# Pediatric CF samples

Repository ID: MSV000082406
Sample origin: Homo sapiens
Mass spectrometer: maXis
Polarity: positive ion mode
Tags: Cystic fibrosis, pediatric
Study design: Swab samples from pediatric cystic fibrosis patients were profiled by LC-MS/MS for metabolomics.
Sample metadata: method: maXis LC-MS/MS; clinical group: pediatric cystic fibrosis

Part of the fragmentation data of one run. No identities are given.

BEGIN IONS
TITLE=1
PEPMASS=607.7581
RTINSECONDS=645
117.086 68
157.118 39
175.128 56
233.172 70
265.252 44
389.248 83
447.290 100
503.317 38
505.333 99
563.375 95
END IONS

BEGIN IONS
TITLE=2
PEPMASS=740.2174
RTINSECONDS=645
117.085 43
157.120 28
175.130 60
233.169 60
262.248 78
447.289 31
544.505 100
562.515 93
679.456 42
724.571 84
END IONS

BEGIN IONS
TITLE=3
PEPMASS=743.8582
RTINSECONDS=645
175.129 42
233.171 46
262.250 62
309.276 37
544.510 100
545.509 35
562.519 100
563.521 38
724.571 93
725.576 46
END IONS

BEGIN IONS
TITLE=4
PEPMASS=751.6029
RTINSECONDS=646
259.167 6
310.282 18
337.103 12
411.365 8
443.279 6
747.532 8
748.537 6
749.536 13
749.601 10
751.604 100
END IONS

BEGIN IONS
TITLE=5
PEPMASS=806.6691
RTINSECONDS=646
133.097 10
283.260 23
307.260 100
308.266 16
323.253 26
509.398 9
803.589 7
803.894 8
804.572 7
804.646 15
END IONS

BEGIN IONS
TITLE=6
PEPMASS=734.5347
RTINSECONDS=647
117.086 12
133.084 11
175.133 15
227.197 12
283.257 24
447.292 13
563.384 9
731.507 25
732.513 13
734.531 100
END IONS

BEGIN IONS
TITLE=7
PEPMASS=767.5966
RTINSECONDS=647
283.260 54
284.262 21
285.272 5
307.257 5
308.264 5
367.206 5
764.562 100
765.567 86
765.656 10
767.593 54
END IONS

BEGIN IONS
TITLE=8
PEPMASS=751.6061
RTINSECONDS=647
197.128 7
228.204 12
309.274 14
311.288 21
367.351 7
411.359 8
465.337 14
749.552 9
749.594 10
751.603 100
END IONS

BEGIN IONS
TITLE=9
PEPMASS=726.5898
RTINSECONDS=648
109.100 7
165.125 8
233.170 8
233.226 7
283.263 11
339.261 8
414.297 41
723.568 66
724.575 38
726.592 100
END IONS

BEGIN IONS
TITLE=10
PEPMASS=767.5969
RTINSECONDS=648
89.055 5
199.147 5
283.258 91
284.265 25
307.259 12
764.557 100
764.647 13
765.569 81
765.673 9
767.597 78
END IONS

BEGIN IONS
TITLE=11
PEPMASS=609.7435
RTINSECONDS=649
117.088 24
157.118 30
265.250 28
311.291 37
389.248 33
447.289 44
505.333 27
563.371 27
607.456 27
609.742 100
END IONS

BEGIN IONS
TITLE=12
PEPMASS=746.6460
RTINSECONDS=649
175.129 7
233.173 7
262.250 27
263.249 16
309.275 100
310.279 24
311.289 14
743.573 10
744.540 7
744.843 27
END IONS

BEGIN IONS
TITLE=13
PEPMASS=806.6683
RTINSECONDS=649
283.261 25
307.263 100
308.264 59
309.277 18
323.256 39
324.253 15
772.640 12
803.542 36
804.560 14
806.660 15
END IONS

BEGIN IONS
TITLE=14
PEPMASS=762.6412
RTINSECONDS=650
184.070 29
283.262 100
284.267 21
307.261 51
308.262 13
309.274 10
323.251 17
759.537 9
760.546 7
760.573 7
END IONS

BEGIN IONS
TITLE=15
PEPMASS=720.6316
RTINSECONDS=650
133.083 4
283.260 100
284.264 18
307.262 34
308.264 13
538.521 5
556.534 4
717.494 6
718.508 7
720.632 4
END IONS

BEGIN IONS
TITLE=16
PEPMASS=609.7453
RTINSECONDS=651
233.172 17
265.255 20
283.260 25
311.290 29
389.250 49
447.288 41
505.330 32
563.380 26
607.468 30
609.738 100
END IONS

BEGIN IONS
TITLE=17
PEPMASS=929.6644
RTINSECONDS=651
117.088 28
157.115 25
159.134 26
186.118 24
215.139 26
264.179 25
273.184 29
926.681 29
927.621 25
929.671 100
END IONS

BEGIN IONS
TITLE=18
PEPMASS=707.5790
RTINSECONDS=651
310.280 4
311.291 11
365.134 100
366.140 15
367.151 5
414.298 7
643.430 16
705.476 10
705.534 12
707.569 37
END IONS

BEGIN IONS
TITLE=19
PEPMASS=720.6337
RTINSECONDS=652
133.084 4
283.261 100
284.263 25
307.260 24
308.266 8
538.517 5
717.539 3
718.500 4
718.602 6
720.634 5
END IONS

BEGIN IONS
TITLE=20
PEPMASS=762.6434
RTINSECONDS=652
133.082 7
184.071 19
283.261 100
284.267 15
307.262 40
308.265 6
323.257 18
545.419 6
759.595 5
760.589 8
END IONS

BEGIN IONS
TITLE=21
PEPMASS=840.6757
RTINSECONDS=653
111.123 7
175.135 7
177.107 12
227.197 100
228.201 17
337.096 8
341.302 6
837.657 10
838.630 7
840.672 41
END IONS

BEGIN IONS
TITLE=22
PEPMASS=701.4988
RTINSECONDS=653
309.277 100
310.278 16
311.290 22
415.211 8
417.219 13
418.263 6
419.226 7
699.476 16
699.520 12
701.492 72
END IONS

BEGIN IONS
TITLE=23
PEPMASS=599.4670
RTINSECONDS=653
317.172 14
411.360 100
412.363 34
413.369 7
END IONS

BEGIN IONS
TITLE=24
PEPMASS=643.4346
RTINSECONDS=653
153.086 5
189.161 6
233.074 31
331.144 6
333.165 8
359.207 6
641.450 11
641.527 6
641.557 5
643.431 100
END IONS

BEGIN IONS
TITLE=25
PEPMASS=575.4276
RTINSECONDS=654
227.206 8
228.201 5
261.108 6
275.277 4
319.227 5
337.101 12
338.101 5
367.351 6
573.411 10
575.427 100
END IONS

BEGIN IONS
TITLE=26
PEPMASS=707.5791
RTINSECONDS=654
227.197 6
311.291 18
312.294 6
365.133 100
366.137 19
414.296 7
643.430 18
705.496 5
705.531 10
707.580 71
END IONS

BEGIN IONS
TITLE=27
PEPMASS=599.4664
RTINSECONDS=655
315.157 5
317.171 29
318.174 4
411.359 100
412.364 33
413.361 5
597.469 4
END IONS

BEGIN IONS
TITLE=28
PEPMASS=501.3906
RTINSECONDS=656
159.114 5
199.167 11
233.082 7
243.132 10
267.149 11
327.139 5
365.135 6
376.171 6
481.380 5
501.388 100
END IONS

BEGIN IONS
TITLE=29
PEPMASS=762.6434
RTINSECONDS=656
184.071 36
283.259 100
284.257 19
307.262 100
308.264 24
323.255 33
324.256 9
445.229 10
759.577 13
760.538 11
END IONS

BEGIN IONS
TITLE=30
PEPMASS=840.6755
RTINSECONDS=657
175.096 12
177.111 15
227.198 100
228.202 18
271.224 9
283.264 41
501.383 12
836.643 10
838.613 10
840.681 34
END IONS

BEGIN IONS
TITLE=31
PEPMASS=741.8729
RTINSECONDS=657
117.088 64
157.119 53
175.131 79
233.172 61
262.251 35
447.295 36
544.506 37
562.519 100
724.569 85
725.575 34
END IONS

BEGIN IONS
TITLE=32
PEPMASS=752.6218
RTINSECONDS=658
121.096 6
227.198 100
228.200 25
310.277 9
311.293 10
312.265 5
749.546 5
749.584 6
750.610 5
752.614 50
END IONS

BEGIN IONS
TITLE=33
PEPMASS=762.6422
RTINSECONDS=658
184.069 43
283.262 73
284.266 10
307.261 100
308.264 20
309.271 10
323.256 36
446.236 9
759.535 9
760.541 11
END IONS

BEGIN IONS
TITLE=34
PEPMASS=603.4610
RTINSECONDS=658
227.195 15
317.168 24
319.186 100
320.185 14
345.200 12
365.132 22
411.365 15
412.364 18
601.442 25
603.461 90
END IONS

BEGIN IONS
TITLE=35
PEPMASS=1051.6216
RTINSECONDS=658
453.028 4
509.101 4
583.158 3
584.174 3
639.216 4
640.251 3
826.430 5
1049.602 37
1049.718 6
1051.614 100
END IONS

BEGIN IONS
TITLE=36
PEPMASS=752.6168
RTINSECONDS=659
125.092 3
227.197 100
228.204 10
272.230 4
309.276 5
411.361 5
749.568 8
750.532 5
750.570 5
752.612 36
END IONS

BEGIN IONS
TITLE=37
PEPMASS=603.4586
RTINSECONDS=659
227.195 8
281.243 8
317.168 11
318.175 10
319.187 100
320.187 11
365.128 14
412.357 6
601.441 16
603.457 30
END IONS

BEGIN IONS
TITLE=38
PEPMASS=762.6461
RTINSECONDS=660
184.069 43
283.263 55
284.264 13
307.261 100
308.266 13
323.257 29
324.260 10
759.593 10
760.520 9
760.573 15
END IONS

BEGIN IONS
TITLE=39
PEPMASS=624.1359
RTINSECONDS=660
115.071 38
117.086 84
157.118 42
175.130 85
233.171 81
389.250 77
447.293 83
505.333 92
563.370 56
621.440 100
END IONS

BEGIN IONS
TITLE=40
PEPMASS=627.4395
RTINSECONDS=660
117.087 78
175.129 95
186.120 65
233.171 54
331.208 46
389.250 62
447.289 100
505.331 75
563.375 66
621.416 70
END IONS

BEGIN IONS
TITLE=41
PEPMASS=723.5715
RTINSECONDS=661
151.095 5
262.249 15
283.260 95
284.263 33
308.268 7
411.365 6
720.496 5
721.499 6
721.558 40
723.572 100
END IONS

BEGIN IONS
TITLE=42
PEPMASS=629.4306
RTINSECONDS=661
175.129 33
283.260 41
307.261 32
311.291 35
389.246 47
447.295 31
505.335 41
563.371 34
621.418 43
629.430 100
END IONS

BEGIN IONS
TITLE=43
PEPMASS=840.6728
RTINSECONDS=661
175.090 7
177.111 10
206.197 4
227.197 100
228.200 15
365.134 6
836.619 6
837.628 8
838.578 7
840.680 24
END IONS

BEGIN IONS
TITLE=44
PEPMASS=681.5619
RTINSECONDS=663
283.261 4
285.269 4
337.105 38
338.107 5
365.135 92
366.139 25
367.139 5
678.546 6
679.549 55
681.563 100
END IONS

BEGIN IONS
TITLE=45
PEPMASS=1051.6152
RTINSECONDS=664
133.083 2
453.024 3
454.028 3
515.365 3
640.223 5
770.363 3
956.566 3
1048.169 3
1049.599 16
1051.620 100
END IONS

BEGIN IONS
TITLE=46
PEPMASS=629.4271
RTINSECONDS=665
117.086 38
233.172 36
283.258 53
389.248 61
447.290 73
467.304 37
505.334 49
563.376 41
621.418 52
629.431 100
END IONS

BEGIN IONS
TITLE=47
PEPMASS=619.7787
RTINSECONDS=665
117.086 32
175.130 30
211.093 29
233.173 20
291.217 18
395.367 100
396.371 58
447.296 27
561.475 20
617.455 47
END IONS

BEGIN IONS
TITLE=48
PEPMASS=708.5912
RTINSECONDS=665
211.088 5
227.198 100
228.199 21
312.295 7
365.132 93
366.134 22
705.495 5
705.536 5
706.531 6
706.620 6
END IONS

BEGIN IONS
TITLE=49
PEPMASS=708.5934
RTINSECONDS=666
177.112 4
227.198 100
228.201 17
295.253 3
312.290 4
365.132 74
366.143 13
367.140 4
705.523 6
706.549 7
END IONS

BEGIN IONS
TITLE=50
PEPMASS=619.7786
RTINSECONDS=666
117.085 24
175.127 44
215.158 26
233.172 50
291.215 27
395.364 100
396.366 53
505.324 27
561.488 29
617.466 37
END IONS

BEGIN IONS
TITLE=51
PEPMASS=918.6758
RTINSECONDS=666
115.071 39
117.087 72
157.118 78
175.131 64
233.172 59
291.214 89
331.228 36
447.297 48
916.624 100
917.119 40
END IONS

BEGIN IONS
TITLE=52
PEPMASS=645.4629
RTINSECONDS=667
137.132 8
233.187 8
305.174 8
333.171 17
371.240 9
387.205 8
505.327 8
587.493 12
643.444 17
645.467 100
END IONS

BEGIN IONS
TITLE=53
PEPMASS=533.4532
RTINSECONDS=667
119.084 8
121.093 11
233.077 10
253.185 9
282.277 8
301.213 8
333.276 10
530.529 10
531.392 16
533.456 100
END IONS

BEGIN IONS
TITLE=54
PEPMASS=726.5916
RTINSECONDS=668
250.248 12
262.250 100
263.255 23
280.257 22
546.513 12
587.495 16
588.507 18
723.570 83
724.579 58
726.598 100
END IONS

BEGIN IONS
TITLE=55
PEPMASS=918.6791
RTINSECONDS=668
99.075 42
157.120 72
175.129 50
233.171 100
291.222 43
407.308 42
795.541 44
853.590 43
916.614 63
917.127 53
END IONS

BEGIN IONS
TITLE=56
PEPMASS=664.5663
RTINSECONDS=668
200.153 4
227.198 100
228.203 22
311.289 5
353.256 6
377.224 4
661.490 11
662.489 7
662.540 10
664.558 28
END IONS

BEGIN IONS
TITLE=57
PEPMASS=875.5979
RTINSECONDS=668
337.102 100
338.104 25
339.102 4
365.133 7
533.441 4
559.393 4
561.486 45
562.485 17
872.657 5
873.638 5
END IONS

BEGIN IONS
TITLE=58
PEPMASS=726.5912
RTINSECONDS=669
262.250 100
263.253 28
280.259 16
528.504 10
546.526 14
587.505 11
588.502 10
723.577 45
724.569 23
726.590 62
END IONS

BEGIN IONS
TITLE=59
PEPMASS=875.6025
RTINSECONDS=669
117.087 5
337.102 100
338.108 13
339.103 4
365.133 10
561.484 34
562.489 16
563.495 3
873.621 4
873.691 5
END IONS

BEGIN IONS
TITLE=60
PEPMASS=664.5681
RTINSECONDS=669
133.081 4
227.196 100
228.199 8
325.194 6
365.137 7
593.451 4
594.447 5
661.494 8
662.456 5
664.559 14
END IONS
